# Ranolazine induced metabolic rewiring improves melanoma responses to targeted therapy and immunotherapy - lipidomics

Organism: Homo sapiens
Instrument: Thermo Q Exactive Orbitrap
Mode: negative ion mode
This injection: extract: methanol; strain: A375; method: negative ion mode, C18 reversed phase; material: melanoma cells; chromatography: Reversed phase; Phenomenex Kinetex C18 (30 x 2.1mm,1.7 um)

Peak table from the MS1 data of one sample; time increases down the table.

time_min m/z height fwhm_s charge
0.15 192.102 6.3e3 5 -
0.16 232.062 9.3e3 8 -
0.16 204.940 6.2e3 2 -
0.16 218.876 6.1e3 2 -
0.17 145.051 9.1e3 3 -
0.17 221.082 7.5e3 2 -
0.31 181.009 1.7e5 6 -
0.31 274.880 1.4e5 6 -
0.34 430.969 1.6e5 6 -
0.38 268.942 7.6e4 5 -
0.39 168.002 1.8e5 5 -
0.39 242.176 6.7e4 7 -
0.39 184.985 5.2e4 12 -
0.39 238.910 4.2e4 6 -
0.39 141.024 3.6e4 10 -
0.40 317.977 5.8e4 22 -
0.40 259.023 3.6e4 9 -
0.40 326.901 3.3e4 3 -
0.40 480.985 3.3e4 7 -
0.40 138.914 3.1e4 4 -
0.41 176.935 4.5e4 11 -
0.41 160.892 3.8e4 33 -
0.41 159.893 3.4e4 30 -
0.41 153.066 2.5e4 39 -
0.42 381.009 3.5e4 9 -
0.42 463.013 3.0e4 6 -
0.42 164.895 2.6e4 16 -
0.42 128.034 2.3e4 23 -
0.42 180.066 1.9e4 8 -
0.44 177.091 1.3e4 2 -
0.44 141.034 1.8e4 6 -
0.44 365.032 1.4e4 6 -
0.45 255.247 1.4e4 3 -
0.45 206.093 1.3e4 3 -
0.45 147.055 1.3e4 4 -
0.45 127.050 1.1e4 3 -
0.45 435.202 1.1e4 3 -
0.45 160.935 3.8e4 14 -
0.45 158.892 2.0e4 34 -
0.46 298.943 1.2e5 6 -
0.46 192.958 5.1e4 10 -
0.46 213.926 2.7e4 9 -
0.46 202.903 1.0e4 2 -
0.47 418.326 2.6e4 18 -
0.47 134.035 1.2e4 4 -
0.47 133.040 1.1e4 3 -
0.48 235.978 2.7e4 6 -
0.48 141.066 1.1e4 3 -
0.49 316.117 1.5e4 4 -
0.49 188.865 1.2e4 6 -
0.49 211.929 7.9e4 11 -
0.49 307.080 1.8e4 7 -
0.50 135.894 8.2e4 2 -
0.50 606.075 7.1e4 10 1
0.50 210.931 5.8e4 10 -
0.50 242.080 3.4e4 8 -
0.50 137.891 3.1e4 2 -
0.50 180.859 3.1e4 3 -
0.50 132.899 2.9e4 2 -
0.50 212.927 2.8e4 9 -
0.50 165.836 2.7e4 2 -
0.50 178.858 2.5e4 3 -
0.50 177.859 2.4e4 5 -
0.50 174.860 2.2e4 4 -
0.50 150.889 2.0e4 2 -
0.50 351.218 1.9e4 8 -
0.50 255.219 1.6e4 15 -
0.50 182.856 1.4e4 2 -
0.50 662.103 1.3e4 5 -
0.50 182.861 1.3e4 4 -
0.50 196.894 1.2e4 2 -
0.51 163.839 2.4e4 6 -
0.51 176.858 1.8e4 2 -
0.51 194.955 1.8e4 7 -
0.51 208.845 1.4e4 2 -
0.51 540.054 1.4e4 4 -
0.51 186.886 1.3e4 5 -
0.51 176.980 1.3e4 7 -
0.51 468.701 1.2e4 2 -
0.51 189.863 1.5e4 5 -
0.51 317.197 9.2e3 12 -
0.53 268.983 1.0e4 8 -
0.54 255.222 1.5e4 12 -
0.54 141.065 1.0e4 2 -
0.54 224.028 6.9e3 2 -
0.54 168.002 8.8e4 8 -
0.54 169.050 8.2e3 7 -
0.54 309.206 7.6e3 5 -
0.55 482.962 8.5e3 5 -
0.55 255.247 1.4e4 8 -
0.55 183.004 7.6e3 6 -
0.55 168.920 7.2e3 6 -
0.55 303.146 6.5e3 5 -
0.55 146.081 6.3e3 4 -
0.55 179.860 6.0e3 6 -
0.56 237.973 9.0e3 6 -
0.57 283.248 6.0e3 6 -
0.57 182.856 5.1e3 3 -
0.58 345.156 5.9e3 2 -
0.58 174.946 1.2e4 9 -
